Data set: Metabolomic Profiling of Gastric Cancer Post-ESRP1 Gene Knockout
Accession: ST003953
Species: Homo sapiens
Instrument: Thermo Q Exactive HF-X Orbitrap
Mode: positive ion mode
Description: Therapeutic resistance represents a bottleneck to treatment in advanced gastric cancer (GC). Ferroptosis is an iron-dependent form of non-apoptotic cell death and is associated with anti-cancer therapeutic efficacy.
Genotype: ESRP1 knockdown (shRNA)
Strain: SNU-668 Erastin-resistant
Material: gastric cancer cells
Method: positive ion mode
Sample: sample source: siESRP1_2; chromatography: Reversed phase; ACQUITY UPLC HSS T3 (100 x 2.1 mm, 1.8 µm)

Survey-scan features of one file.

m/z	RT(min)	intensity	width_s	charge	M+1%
268.1930	6.99	1.2e6	20	-	-
581.3984	6.99	1.1e6	4	-	-
496.3390	6.99	1.0e6	9	-	-
333.3342	6.99	9.7e5	7	-	-
517.2980	6.99	8.8e5	5	-	-
246.2293	6.99	8.5e5	4	-	-
201.0505	6.99	8.1e5	4	-	-
281.1955	7.00	3.9e6	49	-	-
329.1658	7.00	2.3e6	42	-	-
781.0531	7.00	1.3e6	2	-	-
755.0361	7.00	1.2e6	7	-	-
463.3750	7.01	2.2e6	4	-	-
282.2970	7.01	2.0e6	3	-	-
426.1388	7.01	1.8e6	29	-	-
517.3694	7.01	1.1e6	24	-	-
770.5085	7.02	8.4e6	13	1	50
755.5381	7.02	8.3e6	13	-	-
784.5842	7.02	4.7e6	14	1	57
807.5687	7.02	2.0e6	14	-	-
814.4921	7.02	1.4e6	11	-	-
379.1907	7.03	1.1e6	30	-	-
240.2324	7.03	1.0e6	3	-	-
179.1038	7.03	9.2e5	10	-	-
344.2272	7.03	8.8e5	12	-	-
98.9845	7.03	8.0e5	7	-	-
494.2799	7.03	2.7e6	43	-	-
643.5046	7.03	1.7e6	6	1	45
114.0735	7.03	1.1e6	24	-	-
551.3183	7.04	3.4e6	41	-	-
282.3652	7.04	1.6e6	9	-	-
457.2758	7.04	1.0e6	32	-	-
115.0949	7.04	9.6e5	9	-	-
449.4377	7.04	8.9e5	5	-	-
450.3262	7.04	8.4e5	2	-	-
706.5372	7.05	5.1e6	11	-	-
806.5662	7.05	3.5e6	14	-	-
812.4935	7.05	2.8e6	11	1	53
627.5311	7.05	2.7e6	6	1	62
855.4853	7.05	1.4e6	16	-	-
323.2940	7.06	2.1e6	6	-	-
622.5752	7.06	1.2e6	5	-	-
251.1613	7.06	9.2e5	13	-	-
551.3542	7.06	9.1e5	7	-	-
651.4272	7.06	8.4e5	5	-	-
341.2215	7.07	4.1e6	51	-	-
591.5809	7.07	9.0e5	4	-	-
449.1934	7.07	8.9e5	6	-	-
426.2165	7.07	8.7e5	5	-	-
282.1963	7.07	8.7e5	18	-	-
268.2631	7.07	7.7e5	5	-	-
105.0426	7.07	3.7e6	27	-	-
728.5194	7.07	3.6e6	11	1	39
74.0969	7.07	2.8e6	62	-	-
707.5407	7.07	2.6e6	10	-	-
822.5375	7.07	1.4e6	16	-	-
881.5020	7.07	1.1e6	8	-	-
464.3416	7.07	9.5e5	24	-	-
330.1692	7.07	9.1e5	6	-	-
89.1158	7.08	7.5e6	42	-	-
255.2507	7.08	9.6e5	14	-	-
393.2088	7.09	1.9e6	32	-	-
479.3323	7.09	1.3e6	27	-	-
387.2343	7.09	1.2e6	33	-	-
379.2812	7.09	8.7e5	15	-	-
267.2559	7.09	8.6e5	12	-	-
111.0806	7.09	7.6e5	9	-	-
455.4085	7.10	4.5e6	3	1	29
493.3643	7.10	4.2e6	4	1	36
419.2938	7.10	1.0e6	15	-	-
429.3177	7.10	8.5e5	25	-	-
305.2637	7.10	8.0e5	6	-	-
248.2451	7.10	1.1e6	22	-	-
417.2449	7.11	2.6e6	39	-	-
481.3490	7.11	1.0e6	15	-	-
437.2334	7.12	2.2e6	47	-	-
590.4260	7.12	8.8e5	5	-	-
334.2136	7.12	8.1e5	7	-	-
176.0601	7.12	7.7e5	7	-	-
302.2449	7.14	1.3e6	17	-	-
213.1902	7.14	7.6e5	3	-	-
102.1240	7.14	3.0e6	11	-	-
131.1624	7.14	3.0e6	51	-	-
233.1315	7.14	2.5e6	49	-	-
207.0987	7.14	9.2e5	32	-	-
103.1344	7.14	9.0e5	22	-	-
80.0499	7.15	1.4e7	10	-	-
96.9221	7.15	1.1e7	14	-	-
259.1512	7.15	1.8e6	29	-	-
239.1613	7.15	1.6e6	30	-	-
419.2274	7.16	1.1e6	6	-	-
295.1872	7.16	8.5e5	20	-	-
429.2392	7.17	1.7e6	31	-	-
449.5292	7.17	1.2e6	3	-	-
453.3425	7.17	8.6e5	10	-	-
383.2756	7.17	8.3e5	15	-	-
303.0544	7.17	7.7e5	3	-	-
744.4927	7.17	2.0e6	14	1	65
282.3635	7.17	1.2e6	3	-	-
456.3231	7.17	8.5e5	4	-	-
722.5095	7.18	1.5e6	7	-	-
537.3501	7.19	1.4e6	24	-	-
611.1838	7.19	8.9e5	8	-	-
455.1646	7.19	7.8e5	4	-	-
112.8959	7.20	9.3e6	13	-	-
90.9770	7.20	5.6e6	17	-	-
449.4066	7.20	8.8e5	5	-	-
335.2184	7.20	8.2e5	19	-	-
500.3624	7.20	8.0e5	12	-	-
312.3161	7.20	7.7e5	9	-	-
280.1619	7.21	8.3e5	7	-	-
276.1225	7.21	1.3e6	30	-	-
149.0743	7.22	8.7e5	7	-	-
320.1546	7.22	8.5e5	25	-	-
329.1926	7.22	8.5e5	23	-	-
151.0351	7.23	2.4e6	3	-	-
536.1642	7.23	1.2e6	19	-	-
102.1092	7.24	3.1e6	4	-	-
88.0968	7.24	1.1e6	29	-	-
179.1038	7.24	8.3e5	3	-	-
748.5262	7.25	2.0e6	4	1	69
281.1643	7.25	1.2e6	17	-	-
365.1566	7.25	1.0e6	27	-	-
594.3893	7.26	1.7e6	8	-	-
302.1439	7.26	1.4e6	23	-	-
389.2501	7.26	1.2e6	15	-	-
267.2558	7.26	1.1e6	11	-	-
184.9853	7.26	1.0e6	13	-	-
121.9744	7.26	9.4e5	2	-	-
419.3133	7.26	9.0e5	12	-	-
311.1821	7.26	8.4e5	29	-	-
339.3447	7.26	8.3e5	10	-	-
246.1777	7.26	7.6e5	7	-	-
117.1469	7.27	4.0e6	46	-	-
266.2433	7.27	1.0e6	17	-	-
305.1825	7.27	1.0e6	30	-	-
456.3234	7.27	9.0e5	3	-	-
131.0855	7.27	8.2e5	20	-	-
88.1093	7.28	8.8e5	12	-	-
107.9670	7.29	8.8e6	20	-	-
88.1148	7.29	1.6e6	8	-	-
409.1828	7.29	9.7e5	29	-	-
463.3017	7.29	7.6e5	5	-	-
273.1667	7.30	3.1e6	47	-	-
102.1244	7.30	3.1e6	8	-	-
227.2059	7.30	2.6e6	28	-	-
378.1965	7.30	2.4e6	42	-	-
447.2915	7.30	1.9e6	19	-	-
331.2084	7.30	1.6e6	31	-	-
429.0877	7.30	8.3e5	5	-	-
906.2587	7.31	1.4e7	7	1	87
112.8959	7.31	1.3e7	4	-	-
239.2245	7.31	1.2e7	28	-	-
241.2214	7.31	4.8e6	23	-	-
102.1096	7.31	2.7e6	3	-	-
927.1878	7.31	2.5e6	9	1	93
911.2118	7.31	1.7e6	8	-	-
657.4837	7.31	1.1e6	7	-	-
255.2370	7.31	9.1e5	14	-	-
122.1257	7.31	8.8e5	10	-	-
370.2632	7.31	8.1e5	3	-	-
122.0965	7.31	2.3e6	34	-	-
912.2129	7.31	1.9e6	8	1	87
191.1210	7.31	1.7e6	40	-	-
738.5027	7.31	1.3e6	4	-	-
716.5203	7.31	1.2e6	3	-	-
684.2009	7.31	9.0e5	27	-	-
211.1933	7.32	1.8e6	29	-	-
523.2915	7.32	9.0e5	12	-	-
465.3501	7.32	7.8e5	5	-	-
305.1565	7.33	3.0e6	42	-	-
208.9182	7.33	1.1e6	18	-	-
158.9639	7.33	1.1e6	11	-	-
509.3147	7.33	8.4e5	12	-	-
102.1244	7.34	2.6e6	6	-	-
112.8959	7.35	1.3e7	2	-	-
165.9253	7.35	1.7e6	16	-	-
317.1929	7.35	1.2e6	42	-	-
250.9027	7.35	9.9e5	15	-	-
449.5295	7.35	9.3e5	6	-	-
419.2938	7.35	9.2e5	9	-	-
551.3538	7.35	8.5e5	14	-	-
876.7323	7.35	8.0e5	6	-	-
479.3093	7.35	3.3e6	58	-	-
240.2276	7.35	1.5e6	17	-	-
502.3152	7.35	8.2e5	4	-	-
349.1826	7.36	2.0e6	31	-	-
641.5107	7.36	1.9e6	7	1	58
610.1829	7.36	1.4e6	39	-	-
326.8322	7.36	1.2e6	17	-	-
160.0862	7.36	1.1e6	8	-	-
764.5726	7.37	1.0e7	4	1	51
663.4526	7.37	9.7e6	4	1	48
225.2088	7.37	7.8e6	29	1	11
750.5582	7.37	7.3e6	3	1	51
685.4345	7.37	7.1e6	3	1	52
105.0426	7.37	3.9e6	21	-	-
764.5354	7.37	3.3e6	3	1	39
701.4082	7.37	2.9e6	3	1	49
746.5079	7.37	1.9e6	4	-	-
198.8620	7.37	1.2e6	14	-	-
225.8809	7.37	1.2e6	11	-	-
772.5218	7.37	1.1e6	3	-	-
481.3492	7.37	1.1e6	7	-	-
449.1793	7.37	1.0e6	7	-	-
586.4563	7.37	8.8e5	7	-	-
724.5269	7.38	1.8e6	4	1	38
376.2390	7.38	1.1e6	8	-	-
206.8936	7.38	9.7e5	10	-	-
242.2251	7.38	8.7e5	3	-	-
341.7978	7.38	7.9e5	5	-	-
295.1873	7.38	7.7e5	5	-	-
762.4816	7.38	7.6e5	3	-	-
275.1190	7.38	6.6e6	56	-	-
123.9408	7.38	6.3e6	22	-	-
359.2032	7.38	2.6e6	51	-	-
267.1852	7.38	1.8e6	32	-	-
148.0967	7.38	1.6e6	20	-	-
281.8421	7.38	1.3e6	13	-	-
481.2606	7.38	1.1e6	32	-	-
332.7498	7.38	1.0e6	7	-	-
458.4195	7.38	9.8e5	13	-	-
768.4901	7.38	9.3e5	3	-	-
102.1248	7.39	2.3e6	4	-	-
223.8837	7.39	1.6e6	15	-	-
283.8392	7.39	1.2e6	11	-	-
216.9225	7.39	1.2e6	13	-	-
375.7428	7.39	1.1e6	6	-	-
382.7935	7.39	9.4e5	13	-	-
516.6817	7.39	8.3e5	3	-	-
107.9670	7.40	1.0e7	9	-	-
253.2402	7.40	2.5e6	14	-	-
384.7905	7.40	1.2e6	9	-	-
400.7646	7.40	1.1e6	12	-	-
525.2875	7.40	8.3e5	8	-	-
242.9251	7.40	8.0e5	12	-	-
433.7010	7.40	7.8e5	12	-	-
82.9453	7.41	7.1e6	22	-	-
139.9145	7.41	6.6e6	12	-	-
232.8963	7.41	1.8e6	13	-	-
266.8765	7.41	1.7e6	15	-	-
431.7041	7.41	1.4e6	12	-	-
355.7745	7.41	1.2e6	12	-	-
103.1344	7.41	1.1e6	7	-	-
346.7267	7.41	1.0e6	6	-	-
167.9223	7.41	9.2e5	13	-	-
359.7687	7.41	9.0e5	7	-	-
90.9770	7.42	7.5e6	14	-	-
181.8991	7.42	2.8e6	17	-	-
299.8132	7.42	2.3e6	14	-	-
222.8675	7.42	1.9e6	10	-	-
106.0865	7.42	1.8e6	11	-	-
130.0862	7.42	1.7e6	22	-	-
357.7717	7.42	1.6e6	7	-	-
238.8414	7.42	1.3e6	7	-	-
458.7228	7.42	1.0e6	11	-	-
102.1355	7.42	8.6e5	6	-	-
274.7915	7.42	8.3e5	7	-	-
79.9902	7.42	3.3e6	30	-	-
83.0472	7.42	2.2e6	22	-	-
106.9508	7.42	2.2e6	13	-	-
214.8358	7.42	1.9e6	12	-	-
301.8103	7.42	1.2e6	10	-	-
286.7710	7.42	1.1e6	9	-	-
102.1356	7.42	1.0e6	5	-	-
138.9064	7.42	9.3e5	15	-	-
156.8774	7.42	8.8e5	4	-	-
140.9034	7.42	8.7e5	11	-	-
319.1511	7.43	5.1e6	47	-	-
421.2665	7.43	4.7e6	49	-	-
102.1323	7.43	2.4e6	8	-	-
373.7454	7.43	1.5e6	9	-	-
272.7942	7.43	1.4e6	8	-	-
196.8649	7.43	1.4e6	13	-	-
141.9127	7.43	1.4e6	9	-	-
172.8514	7.43	1.3e6	8	-	-
230.8098	7.43	1.2e6	9	-	-
330.7528	7.43	1.1e6	5	-	-
183.8964	7.43	1.0e6	17	-	-
273.8026	7.43	9.9e5	7	-	-
154.8803	7.43	9.8e5	6	-	-
249.1845	7.43	8.8e5	6	-	-
184.9854	7.43	8.7e5	8	-	-
507.6334	7.43	7.8e5	4	-	-
191.9280	7.43	7.7e5	7	-	-
98.9190	7.44	8.1e6	14	-	-
239.8576	7.44	3.0e6	13	-	-
241.8547	7.44	2.3e6	13	-	-
246.1389	7.44	2.2e6	33	-	-
297.8161	7.44	2.2e6	14	-	-
215.1251	7.44	1.7e6	32	-	-
116.8910	7.44	1.6e6	7	-	-
304.7422	7.44	1.6e6	6	-	-
324.8350	7.44	1.5e6	11	-	-
228.8127	7.44	1.4e6	7	-	-
282.8504	7.44	1.4e6	16	-	-
447.6778	7.44	1.2e6	6	-	-
340.8089	7.44	1.2e6	12	-	-
270.7971	7.44	1.2e6	9	-	-
329.7639	7.44	1.1e6	6	-	-
420.6591	7.44	1.0e6	5	-	-
414.7413	7.44	1.0e6	5	-	-
306.7395	7.44	1.0e6	4	-	-
415.7303	7.44	9.3e5	7	-	-
240.8387	7.44	9.1e5	6	-	-
301.1616	7.44	9.1e5	32	-	-
249.8865	7.44	8.6e5	10	-	-
246.7838	7.44	8.6e5	4	-	-
244.7867	7.44	7.8e5	3	-	-
449.6751	7.44	7.6e5	8	-	-
261.1304	7.45	1.7e6	30	-	-
197.8731	7.45	1.4e6	12	-	-
257.8288	7.45	1.4e6	9	-	-
224.8647	7.45	1.3e6	5	-	-
404.6849	7.45	1.0e6	8	-	-
127.0727	7.45	9.6e5	7	-	-
100.9173	7.45	9.1e5	4	-	-
362.7004	7.45	8.9e5	5	-	-
254.8154	7.45	8.4e5	5	-	-
429.7065	7.45	8.0e5	5	-	-
356.7827	7.45	7.8e5	7	-	-
417.7267	7.45	7.8e5	3	-	-
114.8929	7.45	8.5e6	7	-	-
139.9146	7.45	7.2e6	4	-	-
122.9246	7.45	2.7e6	10	-	-
315.7871	7.45	2.2e6	10	-	-
255.8316	7.45	2.0e6	9	-	-
288.7683	7.45	2.0e6	6	-	-
331.7611	7.45	1.7e6	5	-	-
794.5660	7.45	1.3e6	5	1	79
302.7452	7.45	1.2e6	4	-	-
290.7656	7.45	1.1e6	7	-	-
560.5002	7.45	1.1e6	3	-	-
136.0617	7.45	9.4e5	8	-	-
398.7675	7.45	8.9e5	14	-	-
216.8331	7.45	8.3e5	8	-	-
445.6805	7.45	8.2e5	2	-	-
422.6562	7.45	8.1e5	5	-	-
523.2913	7.45	7.9e5	2	-	-
141.1133	7.46	6.2e6	5	-	-
150.1123	7.46	4.3e6	13	-	-
313.7898	7.46	2.2e6	12	-	-
212.8387	7.46	1.7e6	11	-	-
170.8542	7.46	1.7e6	6	-	-
271.8054	7.46	1.3e6	4	-	-
317.1144	7.46	1.2e6	31	-	-
371.7484	7.46	9.8e5	13	-	-
269.2009	7.46	9.8e5	9	-	-
495.2756	7.46	9.3e5	7	-	-
416.7383	7.46	8.1e5	6	-	-
113.1075	7.47	8.5e6	7	-	-
129.1022	7.47	2.3e6	6	-	-
340.2587	7.47	1.9e6	7	-	-
389.7195	7.47	1.2e6	7	-	-
227.1751	7.47	1.1e6	5	-	-
810.5394	7.47	1.1e6	3	-	-
453.3426	7.47	1.1e6	6	-	-
342.8061	7.47	1.0e6	8	-	-
706.5363	7.47	1.0e6	2	-	-
224.1279	7.47	9.9e5	2	-	-
308.2942	7.47	9.3e5	2	-	-
224.8921	7.47	9.0e5	6	-	-
94.0454	7.48	8.4e6	1	-	-
563.5501	7.48	5.8e6	3	1	39
134.0713	7.48	4.1e6	6	-	-
561.5347	7.48	2.7e6	5	1	28
109.1014	7.48	2.3e6	5	-	-
293.2834	7.48	1.6e6	5	-	-
118.0864	7.48	1.4e6	7	-	-
768.5494	7.48	1.3e6	5	-	-
268.2631	7.48	1.1e6	3	-	-
79.0547	7.48	9.9e5	5	-	-
111.0807	7.48	9.6e5	3	-	-
371.3151	7.48	7.8e5	3	-	-
82.5375	7.49	9.8e6	1	-	-
254.2474	7.49	8.5e6	4	1	13
247.2416	7.49	8.3e6	4	1	21
88.0761	7.49	7.7e6	107	-	-
245.2260	7.49	4.7e6	5	1	18
338.3410	7.49	3.9e6	5	1	28
278.2475	7.49	3.1e6	4	-	-
198.1850	7.49	3.1e6	5	-	-
184.1694	7.49	2.9e6	5	-	-
212.2006	7.49	2.8e6	4	-	-
100.0760	7.49	2.2e6	3	-	-
156.1382	7.49	2.2e6	3	-	-
170.1538	7.49	2.0e6	5	-	-
128.1070	7.49	2.0e6	8	-	-
135.1168	7.49	1.9e6	4	-	-
240.2321	7.49	1.8e6	4	-	-
98.9845	7.49	1.4e6	4	-	-
312.3255	7.49	1.3e6	4	-	-
70.5688	7.49	1.1e6	4	-	-
591.5812	7.49	1.1e6	3	-	-
163.1480	7.49	1.0e6	4	-	-
199.1690	7.49	8.3e5	5	-	-
81.0704	7.49	4.5e6	7	-	-
758.5685	7.49	3.7e6	5	1	48
85.1016	7.49	3.3e6	7	-	-
85.0783	7.49	1.7e6	4	-	-
513.3629	7.49	1.2e6	2	-	-
